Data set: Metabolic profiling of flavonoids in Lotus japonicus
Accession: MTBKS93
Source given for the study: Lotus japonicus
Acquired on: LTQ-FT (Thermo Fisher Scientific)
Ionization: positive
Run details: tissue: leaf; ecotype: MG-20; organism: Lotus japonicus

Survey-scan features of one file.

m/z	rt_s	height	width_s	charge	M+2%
810.3986	572	5.4e4	4	-	-
249.2059	576	2.5e4	4	-	-
1139.6085	576	7.2e4	9	-	-
266.2325	578	1.9e4	5	-	-
378.0349	578	3.0e4	5	1	-
380.0327	581	4.3e4	3	-	-
570.3255	582	2.2e4	15	-	-
611.2866	582	1.3e4	2	-	-
249.2059	584	2.4e4	9	-	-
380.0296	585	4.4e4	3	-	-
377.0440	587	3.3e4	2	-	-
249.2059	589	2.6e4	8	-	-
376.0380	591	3.3e4	13	1	95
609.2636	591	8.5e4	3	-	-
810.3902	593	3.3e4	4	-	-
287.1605	596	2.2e4	3	-	-
249.2057	597	2.3e4	4	-	-
664.1160	600	4.2e4	5	-	-
266.2323	602	1.9e4	5	-	-
1139.6119	602	7.0e4	6	-	-
810.3894	609	4.9e4	3	-	-
376.0379	610	3.5e4	10	-	-
271.1892	612	8.2e4	3	-	-
1139.6284	614	8.0e4	5	-	-
249.2058	614	2.6e4	4	1	-
249.2058	617	2.6e4	3	-	-
1140.6152	618	4.9e4	3	-	-
266.2323	619	1.6e4	3	-	-
271.1887	623	7.9e4	3	-	-
562.3419	623	1.3e4	39	-	-
1139.6082	624	3.8e4	6	-	-
376.0379	625	4.2e4	9	-	-
210.0605	625	1.3e4	5	-	-
816.9848	626	2.1e4	9	1	85
610.2735	627	4.7e4	5	-	-
250.2091	627	2.9e4	5	-	-
1125.6421	627	2.7e4	4	-	-
378.0350	627	4.9e4	38	-	-
814.9875	627	2.7e4	10	-	-
249.2057	627	2.5e4	5	-	-
550.8478	627	1.4e4	17	1	-
405.2061	629	2.9e4	3	-	-
380.0319	629	2.2e4	13	-	-
210.0607	631	3.9e4	6	-	-
616.0382	631	3.1e4	67	-	-
859.9726	631	1.5e4	15	-	-
615.0232	631	1.4e4	4	-	-
407.0429	632	4.3e4	7	-	-
807.0614	632	3.3e4	32	-	-
407.0304	632	2.0e4	14	-	-
409.0172	633	4.9e4	3	-	-
215.0161	633	1.7e4	3	-	-
519.0213	633	1.4e4	7	-	-
307.5180	633	1.3e4	12	-	-
408.0453	634	3.3e4	4	-	-
308.0209	636	4.7e4	11	2	-
402.0876	636	1.5e4	12	-	-
811.4178	636	3.9e4	156	-	-
409.0189	637	1.7e4	12	-	-
446.9630	637	5.2e4	4	-	-
215.0160	638	1.9e4	5	-	-
234.0605	638	1.9e4	7	-	-
500.5495	638	4.8e4	3	-	-
446.9732	638	4.1e4	5	-	-
423.0164	638	2.2e4	14	-	-
550.8477	638	1.6e4	11	-	-
210.0607	639	5.6e4	7	-	-
631.0072	639	2.1e4	28	-	-
540.6120	641	2.4e4	21	-	-
215.0161	641	1.7e4	5	-	-
540.9467	643	2.5e4	4	-	-
230.9899	643	2.2e4	3	-	-
385.0611	643	1.4e4	14	-	-
407.0430	644	5.7e4	22	-	-
500.0480	644	4.7e4	25	-	-
404.5362	644	3.0e4	25	-	-
234.0607	644	2.8e4	8	-	-
551.3369	645	2.5e4	4	-	-
550.8479	646	1.7e4	8	-	-
380.0312	647	4.1e4	3	-	-
230.9900	647	2.5e4	8	-	-
215.0160	647	1.7e4	8	-	-
551.3514	648	3.1e4	67	-	-
249.2058	648	1.9e4	5	-	-
1101.6546	648	1.9e4	6	-	-
599.0572	649	3.4e4	31	-	-
308.0210	651	4.8e4	20	-	-
550.8470	651	1.6e4	6	1	-
496.1229	652	2.2e4	43	-	-
376.0379	654	5.6e4	23	-	-
378.0349	654	5.1e4	32	-	-
210.0606	654	3.2e4	3	-	-
446.9735	655	3.8e4	5	-	-
550.8480	656	1.5e4	12	-	-
540.9445	657	4.5e4	3	-	-
617.0374	657	1.5e4	4	-	-
249.2058	658	2.2e4	5	-	-
1124.6293	659	5.0e4	4	-	-
448.9712	661	1.3e4	12	-	-
249.2058	663	2.5e4	8	-	-
1125.6424	664	2.8e4	4	-	-
1139.6502	664	3.7e4	16	1	23
814.9876	664	3.2e4	10	1	86
380.0309	664	3.1e4	4	-	-
266.2324	665	1.6e4	12	-	-
829.0343	666	1.4e4	2	-	-
818.9798	667	2.4e4	14	1	-
230.9900	668	1.3e4	6	-	-
409.0198	668	3.4e4	3	-	-
438.9798	670	8.5e4	3	-	-
437.9741	670	4.3e4	3	-	-
450.9721	671	1.8e4	3	-	-
210.0606	671	3.0e4	4	-	-
550.8472	671	1.8e4	7	-	-
230.9900	672	2.2e4	5	-	-
448.9725	673	1.5e4	10	-	-
376.0379	673	4.6e4	16	-	-
249.2058	674	2.4e4	5	-	-
215.0160	675	1.7e4	5	-	-
378.0349	676	4.8e4	11	-	-
550.8476	676	1.6e4	9	-	-
308.5227	676	1.3e4	10	-	-
210.0605	677	4.2e4	5	-	-
519.0215	677	1.5e4	11	-	-
308.0210	678	3.7e4	22	-	-
380.0342	679	5.3e4	3	-	-
540.9436	679	2.1e4	5	-	-
407.0430	679	5.6e4	12	1	-
500.0480	679	3.1e4	21	2	-
631.0073	679	1.8e4	17	-	-
446.9751	682	3.9e4	3	-	-
407.0430	683	4.2e4	9	-	-
249.2058	683	2.3e4	7	-	-
409.0188	683	4.3e4	3	-	-
215.0161	685	1.3e4	6	-	-
376.0378	685	5.3e4	5	-	-
1101.6545	685	1.8e4	8	-	-
266.2323	686	1.3e4	4	-	-
378.0348	688	4.4e4	14	-	-
814.9868	689	2.2e4	12	1	-
266.2322	690	1.4e4	4	-	-
249.2058	691	2.6e4	8	-	-
818.9813	691	1.3e4	16	-	-
423.0148	692	3.7e4	3	-	-
266.2323	693	1.4e4	3	-	-
407.0200	694	3.9e4	5	-	-
210.0607	695	1.3e4	5	-	-
249.2057	696	2.7e4	4	-	-
540.6112	696	1.9e4	3	-	-
409.0225	697	2.8e4	3	-	-
377.0437	697	2.7e4	3	-	-
322.1064	699	1.4e4	6	-	-
1139.6016	699	3.2e4	2	-	-
438.9811	700	2.4e4	3	-	-
308.0197	703	4.3e4	3	-	-
249.2058	703	3.1e4	7	-	-
266.2323	704	1.9e4	4	-	-
207.1609	705	8.0e4	4	-	-
376.0379	705	3.9e4	16	-	-
423.0076	706	3.7e4	3	-	-
352.1189	708	1.7e4	3	-	-
378.0349	708	4.0e4	8	-	-
249.2058	709	3.0e4	5	-	-
266.2324	710	1.6e4	7	-	-
376.0379	711	3.9e4	11	-	-
266.2324	716	1.5e4	7	-	-
609.2674	716	9.1e4	3	-	-
1139.6097	718	5.5e4	3	-	-
1125.6395	719	4.0e4	7	-	-
562.3414	719	1.5e4	40	-	-
378.0349	722	3.5e4	6	-	-
323.1093	723	7.7e4	3	-	-
249.2058	724	2.6e4	11	-	-
1120.7276	725	1.6e4	60	-	-
250.2105	726	3.0e4	2	-	-
376.0379	732	4.0e4	9	-	-
266.2323	734	1.7e4	4	-	-
378.0349	735	4.0e4	12	-	-
561.8393	736	2.4e4	55	-	-
249.2058	739	2.3e4	5	-	-
376.0379	740	4.7e4	7	-	-
317.0953	740	2.2e4	8	-	-
333.0619	741	7.7e4	3	-	-
323.1116	741	7.3e4	3	-	-
349.0338	741	1.8e4	2	-	-
266.2324	741	1.4e4	7	-	-
380.0314	741	4.0e4	3	-	-
570.0600	742	2.3e4	3	-	-
570.8237	742	2.2e4	3	-	-
249.2058	745	2.3e4	6	-	-
525.0872	745	2.2e4	30	-	-
811.9189	745	1.3e4	5	-	-
266.2324	745	1.3e4	4	-	-
266.2321	747	1.4e4	7	-	-
249.2058	749	2.5e4	6	-	-
380.0299	750	4.5e4	2	-	-
609.2721	751	7.1e4	4	-	-
570.3270	752	2.5e4	5	-	-
378.0349	752	4.6e4	19	-	-
376.0379	753	4.1e4	12	-	-
1126.6364	755	1.4e4	3	-	-
249.2057	755	2.4e4	4	-	-
324.1023	755	1.5e4	6	-	-
317.0952	756	3.6e4	3	-	-
643.2058	758	7.7e4	9	1	-
681.1528	758	2.1e4	10	-	-
469.1597	758	1.9e4	9	-	-
266.2324	758	1.6e4	8	-	-
569.8266	758	1.4e4	220	-	-
480.1134	759	4.5e4	11	1	-
317.0954	759	3.4e4	9	-	-
279.1547	759	2.1e4	4	-	-
249.2058	759	1.8e4	4	-	-
333.0604	759	1.4e4	16	-	-
1140.6540	760	7.5e4	240	-	-
295.1134	760	1.4e4	7	-	-
349.0318	760	3.3e4	3	-	-
507.1066	761	1.8e4	13	-	-
376.0379	762	4.4e4	21	-	-
249.2058	765	2.3e4	4	-	-
570.3264	766	1.8e4	8	-	-
611.2909	768	1.8e4	1	-	-
249.2059	768	2.7e4	7	-	-
1141.6571	770	3.0e4	235	-	-
266.2324	770	1.5e4	10	-	-
380.0294	771	8.3e4	3	-	-
562.8502	771	1.3e4	2	-	-
380.3005	772	1.7e4	7	-	-
810.3848	772	6.5e4	3	-	-
1125.6434	773	4.4e4	5	-	-
811.3899	774	4.1e4	3	-	-
1140.6055	774	4.0e4	4	-	-
322.1068	775	5.3e4	3	-	-
1232.7895	778	4.3e4	14	1	33
380.3005	778	3.4e4	11	-	-
1101.6552	780	1.6e4	11	-	-
550.8482	780	1.4e4	23	-	-
378.0350	783	4.8e4	20	-	-
322.1085	785	3.2e4	3	-	-
527.0572	785	1.8e4	3	-	-
266.2324	785	1.5e4	6	-	-
380.0320	786	1.8e4	30	-	-
335.0291	788	3.0e4	3	-	-
249.2059	791	3.0e4	8	-	-
266.2323	791	1.4e4	4	-	-
322.1074	792	2.8e4	4	-	-
810.3947	793	3.4e4	2	-	-
266.2324	794	1.8e4	4	-	-
550.8475	794	1.3e4	10	-	-
250.2107	796	3.1e4	3	-	-
249.2058	798	2.7e4	9	-	-
376.0379	800	4.8e4	28	-	-
378.0349	800	4.7e4	8	-	-
483.0655	800	3.6e4	14	1	-
266.2324	800	1.7e4	5	-	-
378.0349	804	4.5e4	6	-	-
271.1894	804	6.0e4	3	-	-
266.2324	805	1.6e4	5	-	-
376.0379	808	4.7e4	7	-	-
609.2664	809	8.9e4	4	-	-
1141.6027	809	1.3e4	4	-	-
540.6121	810	1.3e4	7	-	-
250.2077	814	3.5e4	3	-	-
249.2059	815	3.0e4	7	-	-
380.0320	815	1.6e4	26	-	-
376.0378	817	4.4e4	6	-	-
266.2322	817	1.5e4	4	-	-
378.0349	818	3.9e4	7	-	-
379.0358	819	4.6e4	3	-	-
376.0380	820	4.0e4	14	-	-
1140.6186	820	3.2e4	4	-	-
816.9844	821	3.3e4	23	-	-
818.9812	821	2.0e4	16	-	-
380.3007	822	2.1e4	8	-	-
266.2324	822	1.5e4	5	-	-
271.1883	822	7.2e4	3	-	-
1232.7898	823	2.4e4	11	1	-
1101.6546	823	1.6e4	14	-	-
814.9870	825	3.1e4	19	-	-
379.0403	825	2.5e4	3	-	-
249.2058	825	2.4e4	4	-	-
812.9902	825	1.4e4	23	-	-
550.8483	825	1.4e4	32	-	-
377.0436	827	2.9e4	3	-	-
266.2324	828	1.6e4	4	-	-
810.3889	829	5.3e4	3	-	-
249.2059	829	2.5e4	5	-	-
1101.6541	829	1.5e4	9	-	-
378.0350	830	3.6e4	24	-	-
570.3273	832	2.0e4	6	-	-
1126.6359	833	1.7e4	2	-	-
266.2324	833	1.8e4	3	-	-
249.2058	834	2.2e4	4	-	-
376.0379	837	3.4e4	6	-	-
266.2322	837	1.5e4	4	-	-
376.0379	841	4.0e4	17	-	-
379.0374	842	2.0e4	4	-	-
249.2058	842	2.8e4	5	-	-
266.2324	842	1.6e4	6	-	-
1125.6511	845	5.7e4	4	-	-
810.3946	846	4.8e4	2	-	-
249.2058	847	2.5e4	3	-	-
266.2324	848	1.8e4	4	-	-
1140.6101	851	3.9e4	4	1	-
249.2059	855	2.9e4	18	-	-
810.3911	855	4.5e4	4	-	-
376.0377	856	3.5e4	7	-	-
1101.4542	859	8.7e4	7	-	-
266.2324	860	2.0e4	13	-	-
378.0349	862	3.7e4	14	-	-
1141.6069	864	1.4e4	2	-	-
1139.6021	865	3.8e4	5	1	-
269.1068	866	6.3e4	3	-	-
550.8482	867	1.4e4	16	-	-
321.0982	868	2.2e4	7	-	-
249.2058	869	2.7e4	4	-	-
266.2324	869	2.0e4	8	-	-
1140.6148	871	5.4e4	3	-	-
609.2714	872	9.1e4	4	-	-
378.0348	872	3.3e4	7	-	-
266.2324	873	1.8e4	5	-	-
321.6003	875	1.4e4	8	-	-
376.0379	877	4.3e4	19	-	-
378.0349	878	3.6e4	13	-	-
249.2058	878	3.0e4	9	-	-
266.2323	878	2.0e4	5	-	-
380.0320	878	1.4e4	35	-	-
641.1753	879	8.9e4	3	-	-
321.0988	879	6.0e4	13	-	-
642.1939	879	1.8e4	16	-	-
1101.6538	879	1.4e4	5	-	-
271.1861	880	9.2e4	3	-	-
1139.6092	881	7.6e4	3	-	-
266.2323	881	2.2e4	5	-	-
377.0390	883	4.7e4	4	-	-
376.0379	885	4.2e4	7	-	-
249.2058	886	2.8e4	8	-	-
1139.6034	890	4.9e4	3	-	-
550.8480	890	1.3e4	17	-	-
249.2058	892	3.0e4	5	-	-
570.3250	894	1.3e4	49	2	-
376.0378	895	3.5e4	7	-	-
235.1808	897	8.1e4	3	-	-
1139.6126	899	6.9e4	6	-	-
380.0320	903	1.4e4	17	-	-
1101.6540	903	1.4e4	8	-	-
810.3921	905	4.9e4	3	-	-
249.2057	908	2.7e4	5	-	-
266.2323	909	2.4e4	4	-	-
810.3907	910	5.7e4	4	-	-
321.6000	910	3.8e4	6	-	-
663.1714	910	1.8e4	8	-	-
679.1374	911	2.3e4	8	1	-
322.0968	911	1.7e4	7	-	-
380.0317	911	1.4e4	4	-	-
376.0379	912	4.6e4	18	-	-
284.0986	912	2.4e4	5	-	-
320.5955	912	2.3e4	6	-	-
609.2670	913	9.3e4	3	-	-
235.1816	913	8.5e4	3	-	-
249.2058	914	3.0e4	8	-	-
284.0987	915	2.5e4	6	-	-
383.1451	915	3.2e4	3	-	-
1139.6105	916	8.0e4	2	-	-
378.0349	918	3.8e4	14	-	-
610.2693	918	6.0e4	4	-	-
1125.6367	919	5.8e4	3	-	-
380.0300	920	4.1e4	3	-	-
1140.6148	921	4.6e4	3	-	-
377.0409	921	4.1e4	3	-	-
249.2058	921	2.7e4	4	-	-
562.8349	923	1.3e4	7	-	-
266.2324	925	2.0e4	5	-	-
271.1856	926	8.2e4	3	-	-
611.2871	926	1.5e4	6	-	-
561.8394	927	3.2e4	160	-	-
378.0350	928	4.0e4	12	-	-
376.0379	930	4.0e4	10	-	-
249.2058	931	2.7e4	4	-	-
277.0916	932	1.8e4	7	-	-
250.2080	932	3.4e4	4	-	-
295.1497	933	1.6e4	5	-	-
818.9814	934	1.4e4	37	-	-
300.1028	935	3.8e4	3	-	-
551.8546	935	1.7e4	2	-	-
561.8394	935	3.3e4	34	-	-
249.2058	937	3.0e4	6	-	-
1139.6027	939	3.9e4	2	-	-
271.1856	941	8.0e4	3	-	-
1139.6195	944	6.3e4	3	-	-
376.0379	945	4.0e4	17	-	-
378.0349	947	3.8e4	16	-	-
249.2060	949	2.7e4	8	-	-
266.2324	949	1.8e4	3	-	-
376.0378	950	3.4e4	4	-	-
1101.6549	950	1.5e4	16	-	-
550.8483	950	1.5e4	35	-	-
377.0418	951	4.0e4	3	-	-
1140.6190	951	3.2e4	3	-	-
249.2058	951	2.5e4	3	-	-
